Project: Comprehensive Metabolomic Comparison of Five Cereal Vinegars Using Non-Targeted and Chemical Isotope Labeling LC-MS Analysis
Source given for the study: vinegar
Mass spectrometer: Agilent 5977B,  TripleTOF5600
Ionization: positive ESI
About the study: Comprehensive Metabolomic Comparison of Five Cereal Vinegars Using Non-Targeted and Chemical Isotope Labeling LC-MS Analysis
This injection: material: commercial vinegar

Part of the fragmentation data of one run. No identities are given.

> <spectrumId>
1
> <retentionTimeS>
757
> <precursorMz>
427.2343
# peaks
[70.0665,82]
[72.0821,94]
[86.0964,23]
[116.0669,132]
[130.0669,56]
[144.0802,1000]
[155.0772,31]
[171.0933,354]
[182.0602,99]
[199.1295,69]
[199.1395,35]
[284.1636,249]
[284.1900,124]
[312.1517,87]
[312.1725,65]
[381.2003,144]

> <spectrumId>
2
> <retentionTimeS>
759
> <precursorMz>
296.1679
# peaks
[77.0390,509]
[133.0648,892]
[137.0649,906]
[149.0268,236]
[162.0276,985]
[167.0777,1000]
[195.0945,810]
[215.0217,567]
[220.0860,574]
[236.1153,446]
[250.1372,918]
[278.1792,968]

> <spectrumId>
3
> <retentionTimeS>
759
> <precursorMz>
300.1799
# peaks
[79.0569,360]
[124.0715,903]
[149.1035,990]
[149.1138,248]
[152.1419,1000]
[153.0697,251]
[172.0796,798]
[180.1358,272]
[227.1300,611]
[251.9887,322]

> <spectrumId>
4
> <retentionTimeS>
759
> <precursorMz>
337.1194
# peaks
[91.0521,109]
[120.0861,126]
[144.0810,69]
[187.8239,314]
[191.0540,158]
[213.1230,84]
[233.0629,88]
[337.1183,1000]

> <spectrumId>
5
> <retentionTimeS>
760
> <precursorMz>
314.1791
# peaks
[70.0669,539]
[80.0519,86]
[84.9636,30]
[86.0950,224]
[91.0529,184]
[93.0615,124]
[126.0888,271]
[126.0959,72]
[127.0983,417]
[136.0787,150]
[143.1193,481]
[144.0984,966]
[154.0840,679]
[155.0910,1000]
[168.0904,83]
[226.0700,194]
[250.1395,305]

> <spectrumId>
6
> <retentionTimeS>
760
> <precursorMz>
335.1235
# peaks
[56.0561,91]
[70.0683,25]
[96.9972,120]
[130.9811,139]
[133.0835,105]
[149.0226,333]
[159.0718,153]
[222.0668,90]
[245.1007,143]
[335.1197,1000]

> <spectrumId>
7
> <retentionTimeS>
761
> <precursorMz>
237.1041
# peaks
[65.0432,83]
[77.0435,120]
[130.9982,117]
[132.9036,473]
[133.9030,297]
[147.0659,249]
[149.0166,125]
[149.9089,377]
[163.0407,87]
[165.9031,374]
[182.0808,46]
[191.0230,94]
[193.0798,380]
[194.0799,190]
[218.0841,530]
[219.0914,228]
[220.1008,203]
[221.0697,457]
[222.0813,204]
[237.1001,1000]

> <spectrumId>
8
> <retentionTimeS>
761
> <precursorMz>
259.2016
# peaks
[55.0578,94]
[57.0594,36]
[69.0720,186]
[72.0822,557]
[86.0979,1000]
[144.0968,22]
[146.1185,531]
[185.1636,58]
[259.2056,42]

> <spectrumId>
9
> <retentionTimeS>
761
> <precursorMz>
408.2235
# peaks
[86.0981,295]
[118.0412,63]
[125.9643,97]
[136.0406,135]
[136.0508,419]
[136.0683,135]
[136.0816,51]
[164.0450,813]
[249.1301,1000]
[249.1516,183]
[277.1189,144]
[277.1377,144]
[295.1316,373]
[295.1430,149]
[321.0876,52]
[362.2119,440]

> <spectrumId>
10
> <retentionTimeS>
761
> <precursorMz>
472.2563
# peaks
[120.0828,112]
[472.2501,1000]

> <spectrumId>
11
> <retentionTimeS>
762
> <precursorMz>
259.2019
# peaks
[55.0576,118]
[56.0522,20]
[57.0601,39]
[69.0721,263]
[72.0829,627]
[86.0978,1000]
[146.1174,451]
[185.1642,51]
[259.2051,52]

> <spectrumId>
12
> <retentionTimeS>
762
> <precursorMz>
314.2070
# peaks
[70.0669,297]
[86.0979,177]
[126.0899,153]
[127.0916,92]
[143.1197,378]
[144.1016,1000]
[154.0991,203]
[155.0880,589]
[222.1637,54]
[250.1395,29]
[268.1374,60]
[268.1744,119]

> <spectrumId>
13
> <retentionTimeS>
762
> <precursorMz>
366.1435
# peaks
[128.0545,126]
[132.0519,462]
[145.0789,54]
[146.0583,891]
[156.0463,223]
[302.1250,233]
[320.1412,160]
[348.1378,1000]

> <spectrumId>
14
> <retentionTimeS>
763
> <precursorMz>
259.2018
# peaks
[55.0575,132]
[57.0601,43]
[69.0719,315]
[72.0830,714]
[86.0978,1000]
[146.1174,491]
[185.1649,61]
[259.1992,48]

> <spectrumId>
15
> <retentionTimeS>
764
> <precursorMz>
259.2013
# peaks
[55.0573,170]
[56.0527,33]
[57.0600,55]
[69.0720,327]
[72.0825,744]
[86.0974,1000]
[146.1170,491]
[185.1647,62]
[259.1999,46]

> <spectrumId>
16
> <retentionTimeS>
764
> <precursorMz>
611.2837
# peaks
[73.0489,150]
[147.0647,239]
[221.0781,316]
[222.0888,206]
[243.0856,158]
[259.2047,180]
[266.9936,244]
[267.9979,253]
[279.0528,436]
[281.0462,178]
[282.0518,438]
[317.1130,208]
[326.9764,212]
[327.9557,202]
[353.0956,1000]
[353.1908,250]
[355.0727,712]
[356.0507,271]
[356.0779,663]
[400.9667,128]
[401.9836,523]
[416.0309,130]
[573.2762,178]
[573.3176,777]
[575.2872,166]
[575.3163,740]
[593.3209,156]
[611.2913,592]

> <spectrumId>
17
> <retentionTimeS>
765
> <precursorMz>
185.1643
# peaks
[57.9383,115]
[65.0427,49]
[68.0507,70]
[77.0409,50]
[84.9623,45]
[91.0509,46]
[98.9620,168]
[115.0565,168]
[116.0534,106]
[127.0504,64]
[128.0524,160]
[129.0663,96]
[130.0679,98]
[139.0525,72]
[140.0553,259]
[141.0652,73]
[142.0684,390]
[143.0698,193]
[144.0798,363]
[154.0602,140]
[155.0660,121]
[157.0741,76]
[157.0883,118]
[166.0640,141]
[167.0714,415]
[168.0756,929]
[169.0812,1000]
[170.0890,986]

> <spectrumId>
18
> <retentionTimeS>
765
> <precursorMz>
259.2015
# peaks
[55.0574,114]
[57.0606,44]
[69.0720,266]
[72.0829,688]
[86.0980,1000]
[146.1178,487]
[185.1665,50]
[259.2026,47]

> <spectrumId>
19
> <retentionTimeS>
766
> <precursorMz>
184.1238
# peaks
[91.0477,20]
[115.0542,130]
[126.0451,23]
[127.0524,72]
[128.0606,87]
[139.0544,71]
[140.0575,54]
[141.0694,292]
[154.0626,67]
[156.0783,67]
[166.0647,65]
[167.0723,478]
[168.0799,577]
[169.0877,1000]

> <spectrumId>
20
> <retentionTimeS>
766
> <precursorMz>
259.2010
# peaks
[55.0575,131]
[56.0519,22]
[57.0603,47]
[69.0720,271]
[72.0828,661]
[86.0979,1000]
[146.1180,501]
[185.1646,60]
[259.1992,43]

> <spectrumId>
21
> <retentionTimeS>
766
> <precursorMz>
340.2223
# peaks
[84.0460,13]
[85.0712,13]
[85.0796,20]
[98.0566,34]
[109.0780,33]
[110.0846,119]
[111.0907,29]
[116.0771,22]
[123.0920,23]
[125.0688,16]
[127.0399,31]
[127.0870,544]
[153.1323,65]
[174.0950,27]
[179.1540,86]
[195.0949,77]
[237.1091,49]
[237.1346,53]
[238.1114,120]
[239.1175,32]
[252.1539,99]
[253.0982,44]
[253.1274,22]
[254.1359,108]
[282.1873,47]
[340.2237,1000]

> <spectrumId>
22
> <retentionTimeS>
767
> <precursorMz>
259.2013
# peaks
[55.0568,87]
[57.0600,45]
[58.0716,20]
[69.0724,281]
[72.0824,587]
[86.0979,1000]
[132.9730,36]
[146.1174,360]
[259.2044,40]

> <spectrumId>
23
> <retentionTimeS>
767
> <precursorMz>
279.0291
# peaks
[57.0725,20]
[65.0409,43]
[93.0345,52]
[121.0290,89]
[149.0230,1000]
[167.0835,28]
[201.0442,121]

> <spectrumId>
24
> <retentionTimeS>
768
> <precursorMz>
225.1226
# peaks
[77.0407,54]
[78.9484,55]
[95.0563,60]
[101.9493,21]
[105.0312,85]
[106.0682,21]
[120.9903,136]
[122.0949,68]
[136.9940,48]
[137.1047,48]
[151.0862,506]
[151.1197,51]
[164.0929,53]
[164.9772,80]
[166.1133,186]
[166.9903,107]
[169.0873,107]
[181.1344,526]
[192.9975,1000]
[208.0332,60]
[209.0318,535]
[211.0104,90]
[225.1233,139]

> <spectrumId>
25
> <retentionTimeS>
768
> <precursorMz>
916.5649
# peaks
[73.0666,121]
[131.0725,32]
[147.1043,69]
[203.1280,40]
[587.3781,114]
[899.5049,326]
[899.5594,1000]
[916.5677,172]

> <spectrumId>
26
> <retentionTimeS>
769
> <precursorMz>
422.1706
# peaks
[86.0952,301]
[151.0919,266]
[164.1046,416]
[182.1160,584]
[202.0849,154]
[217.1253,319]
[235.9113,499]
[289.1253,736]
[386.2539,638]
[422.1766,1000]

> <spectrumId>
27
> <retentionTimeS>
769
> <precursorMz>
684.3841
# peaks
[73.0487,16]
[147.0634,45]
[207.0329,18]
[221.0857,97]
[266.9856,20]
[266.9971,10]
[281.0407,62]
[281.0525,10]
[341.0102,92]
[355.0548,175]
[429.0846,250]
[489.0633,14]
[684.3876,1000]

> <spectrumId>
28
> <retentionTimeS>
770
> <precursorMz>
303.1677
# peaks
[140.9090,100]
[156.8927,35]
[215.0828,124]
[220.8593,209]
[261.1275,137]
[303.1642,1000]

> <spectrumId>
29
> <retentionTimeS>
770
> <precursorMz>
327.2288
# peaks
[50.0214,37]
[70.0633,198]
[77.0380,196]
[91.0528,25]
[98.9849,470]
[144.1040,63]
[152.0594,584]
[153.0698,98]
[156.1390,1000]
[168.0648,68]
[174.9907,226]
[180.0678,35]
[182.0865,36]
[215.0218,154]
[221.1079,39]
[228.1053,80]
[250.0993,125]
[250.1113,187]
[254.1766,168]
[265.1118,86]
[265.1283,536]
[282.1801,199]
[282.1963,398]
[327.2249,595]

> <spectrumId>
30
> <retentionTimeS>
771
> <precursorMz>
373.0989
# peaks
[73.0485,508]
[146.0614,38]
[205.0337,90]
[207.0168,90]
[224.9209,447]
[250.9651,348]
[250.9925,348]
[251.9682,398]
[252.9614,824]
[266.9892,154]
[267.0042,103]
[267.0103,205]
[267.9981,308]
[268.9982,1000]
[269.0128,489]
[270.9703,310]
[283.0374,317]
[336.8672,58]
[356.1528,178]
[357.0671,385]
[357.0909,178]

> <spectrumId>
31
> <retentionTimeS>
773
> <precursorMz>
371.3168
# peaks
[57.0795,28]
[73.0481,271]
[101.0602,35]
[111.0427,37]
[129.0515,33]
[133.0148,58]
[147.0667,42]
[149.0442,71]
[178.9621,80]
[178.9992,57]
[190.9974,48]
[205.0161,44]
[206.9951,64]
[207.0296,73]
[222.9337,118]
[223.0604,23]
[248.9889,183]
[250.9664,538]
[252.9467,59]
[265.0183,208]
[266.9987,1000]
[268.9850,29]
[281.0515,220]
[355.0710,392]

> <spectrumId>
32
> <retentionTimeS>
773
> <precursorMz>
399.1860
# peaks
[127.0531,32]
[144.0770,120]
[154.0639,353]
[155.0752,283]
[167.0776,331]
[170.0962,1000]
[182.0944,538]
[199.1217,899]
[370.1570,219]
[382.1709,362]

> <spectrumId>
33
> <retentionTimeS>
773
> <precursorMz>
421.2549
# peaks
[150.0831,224]
[164.1080,64]
[164.1157,21]
[198.1051,164]
[216.1231,146]
[216.1363,24]
[224.1050,99]
[238.1456,179]
[263.1743,350]
[293.1921,114]
[301.1386,86]
[337.1912,61]
[337.2146,1000]
[367.2293,255]
[385.2314,485]

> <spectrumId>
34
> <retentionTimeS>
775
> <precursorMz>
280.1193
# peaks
[57.0727,81]
[65.0414,115]
[66.0451,43]
[77.0384,31]
[91.0521,34]
[92.0567,34]
[103.0515,136]
[121.0233,137]
[121.0857,39]
[122.0288,118]
[126.9482,20]
[130.0613,20]
[131.0675,61]
[149.0218,877]
[150.0273,1000]
[156.8820,22]
[186.0910,49]
[187.0906,24]
[201.0447,202]
[202.0541,241]
[203.1052,76]
[232.1134,435]

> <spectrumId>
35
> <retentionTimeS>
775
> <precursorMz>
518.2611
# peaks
[55.0580,17]
[72.0827,99]
[103.0533,24]
[120.0810,491]
[126.1297,11]
[175.0848,18]
[219.1490,346]
[226.1138,53]
[245.0847,40]
[246.1228,32]
[247.1429,229]
[273.1927,13]
[284.0992,23]
[301.1870,15]
[302.1191,58]
[320.1123,35]
[320.1281,40]
[353.1783,11]
[355.1713,55]
[355.1860,61]
[373.1853,468]
[383.1756,12]
[401.1775,163]
[419.1924,460]
[472.2525,134]
[516.5891,13]
[518.2549,1000]

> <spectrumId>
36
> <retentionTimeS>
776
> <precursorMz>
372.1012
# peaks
[73.0477,245]
[74.0488,104]
[129.0519,102]
[154.0571,63]
[156.0658,144]
[204.9882,55]
[207.0147,74]
[207.9960,83]
[213.1078,140]
[222.9389,210]
[224.0683,115]
[248.9896,161]
[249.9876,111]
[249.9974,61]
[250.9646,192]
[251.9714,574]
[266.0243,229]
[266.9951,291]
[267.0101,52]
[268.0028,1000]
[279.9818,43]
[282.0502,268]
[282.0617,43]
[340.0462,47]
[354.1487,48]
[356.0691,422]
[356.0817,72]
[372.1062,320]

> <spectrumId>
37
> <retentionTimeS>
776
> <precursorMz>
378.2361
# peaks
[72.0853,70]
[86.0982,33]
[120.0843,65]
[219.1555,70]
[265.1151,116]
[360.2351,90]
[361.1505,23]
[378.2348,1000]

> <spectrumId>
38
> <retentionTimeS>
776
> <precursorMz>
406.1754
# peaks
[95.0625,99]
[128.0669,121]
[129.0663,23]
[143.0835,73]
[172.0751,27]
[186.0916,415]
[188.1046,84]
[198.0871,29]
[198.0994,29]
[199.0992,22]
[200.1110,137]
[213.0676,45]
[276.1218,25]
[280.1430,1000]
[281.1500,814]
[389.1105,60]
[406.1720,858]

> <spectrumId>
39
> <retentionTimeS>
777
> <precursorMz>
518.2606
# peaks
[55.0587,15]
[72.0836,85]
[103.0564,24]
[120.0804,434]
[216.0786,15]
[219.1481,317]
[226.1020,16]
[226.1296,27]
[245.0865,20]
[247.1441,153]
[320.1388,9]
[355.1821,104]
[373.1645,75]
[373.1891,258]
[391.1970,10]
[401.1670,31]
[401.1876,77]
[419.1877,278]
[419.2079,58]
[472.2352,11]
[472.2537,45]
[518.2662,1000]

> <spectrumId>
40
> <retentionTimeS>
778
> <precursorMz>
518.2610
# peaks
[55.0590,43]
[72.0830,98]
[77.0422,13]
[120.0795,419]
[219.1336,32]
[219.1508,217]
[226.1252,22]
[247.1431,181]
[247.1560,34]
[355.1571,14]
[373.1857,160]
[374.1833,56]
[401.1850,65]
[419.1830,177]
[419.2001,191]
[472.2650,117]
[474.2372,16]
[518.2624,1000]

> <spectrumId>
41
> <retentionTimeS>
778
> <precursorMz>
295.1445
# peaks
[109.0325,35]
[128.0612,76]
[141.0798,60]
[145.0677,81]
[156.0798,314]
[157.0875,305]
[160.8611,21]
[167.0682,65]
[168.0757,109]
[168.0862,131]
[169.0879,66]
[169.0972,66]
[175.1219,33]
[194.0915,117]
[250.0858,80]
[266.1180,1000]

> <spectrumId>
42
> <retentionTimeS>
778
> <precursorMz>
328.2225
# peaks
[70.0693,80]
[77.0421,37]
[86.0951,29]
[128.0485,48]
[144.1017,108]
[154.0652,542]
[170.0823,41]
[179.0644,106]
[181.0772,1000]
[209.0736,123]

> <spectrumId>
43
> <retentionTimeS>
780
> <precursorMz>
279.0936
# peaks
[57.0721,26]
[65.0402,42]
[93.0360,31]
[121.0273,87]
[149.0220,1000]
[201.0449,109]
[279.0915,128]

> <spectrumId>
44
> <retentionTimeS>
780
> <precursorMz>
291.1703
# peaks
[70.0673,1000]
[86.0990,35]
[91.0499,62]
[120.0802,338]
[152.0544,63]
[177.0983,34]
[194.1193,643]
[245.1095,60]
[291.1724,238]

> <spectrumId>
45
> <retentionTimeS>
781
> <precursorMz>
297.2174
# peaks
[73.0481,180]
[93.0676,34]
[122.0660,52]
[137.0880,55]
[140.9145,146]
[149.0957,43]
[150.0519,43]
[160.9515,30]
[164.0719,45]
[175.9714,62]
[176.9814,86]
[178.9970,23]
[191.0006,331]
[192.9854,65]
[202.9980,67]
[205.0128,201]
[205.0212,34]
[206.1214,160]
[207.0365,202]
[211.1231,51]
[214.9285,34]
[248.9872,1000]
[265.0180,738]
[266.9969,38]
[279.2022,49]
[281.0490,857]

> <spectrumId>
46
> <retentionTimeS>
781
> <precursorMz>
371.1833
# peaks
[55.0624,22]
[70.0692,24]
[73.0487,339]
[111.0458,27]
[129.0557,59]
[133.0131,62]
[147.0607,39]
[149.0481,48]
[178.9662,30]
[178.9955,26]
[191.0009,22]
[192.9861,32]
[203.0067,28]
[206.9996,79]
[207.0348,40]
[222.9352,102]
[223.0707,29]
[248.9889,158]
[250.9660,485]
[265.0164,87]
[266.9985,1000]
[268.9763,38]
[281.0505,252]
[285.0085,25]
[339.0499,30]
[355.0712,423]
[371.1852,739]

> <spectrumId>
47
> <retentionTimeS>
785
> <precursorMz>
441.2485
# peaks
[70.0676,91]
[86.1011,171]
[116.0689,239]
[128.0630,43]
[129.0727,43]
[130.0627,124]
[141.1023,79]
[144.0780,45]
[154.0618,53]
[156.0782,207]
[158.0965,573]
[167.0736,129]
[168.0801,512]
[170.0867,99]
[184.0763,64]
[185.1056,853]
[185.1612,52]
[197.1293,53]
[213.0983,111]
[226.1582,43]
[229.1521,72]
[229.1713,43]
[297.1593,82]
[298.1891,1000]
[309.1621,67]
[325.1262,51]
[326.1803,51]
[326.1921,248]

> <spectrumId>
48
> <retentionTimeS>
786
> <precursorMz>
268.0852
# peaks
[56.9650,26]
[82.9805,21]
[91.0595,33]
[105.0009,48]
[120.9918,38]
[135.0096,74]
[145.0305,56]
[153.0203,430]
[165.0216,104]
[165.0542,30]
[179.0353,31]
[180.0877,117]
[182.0703,31]
[189.0161,96]
[191.0385,224]
[209.0476,1000]
[224.1437,52]
[227.0580,697]

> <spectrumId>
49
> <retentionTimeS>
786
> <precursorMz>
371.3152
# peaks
[71.0921,21]
[73.0477,266]
[101.0656,52]
[111.0407,35]
[129.0549,55]
[133.0135,58]
[147.0651,47]
[149.0465,35]
[178.9653,54]
[192.9878,37]
[205.0209,57]
[206.9913,24]
[207.0327,62]
[222.9351,121]
[227.0653,33]
[248.9896,230]
[250.9665,440]
[252.9463,32]
[265.0206,233]
[266.9992,1000]
[268.9807,101]
[281.0500,189]
[307.1405,23]
[355.0685,428]

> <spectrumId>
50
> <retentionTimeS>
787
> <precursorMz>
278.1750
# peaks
[103.0537,98]
[115.0544,103]
[132.0834,184]
[133.0846,480]
[177.0759,320]
[216.1486,141]
[234.1445,1000]

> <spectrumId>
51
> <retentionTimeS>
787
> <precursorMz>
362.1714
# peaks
[72.0802,24]
[91.0569,132]
[116.0648,180]
[118.0849,91]
[120.0738,152]
[130.0646,95]
[175.0778,73]
[203.0834,158]
[203.1154,119]
[245.0967,1000]
[249.1179,175]
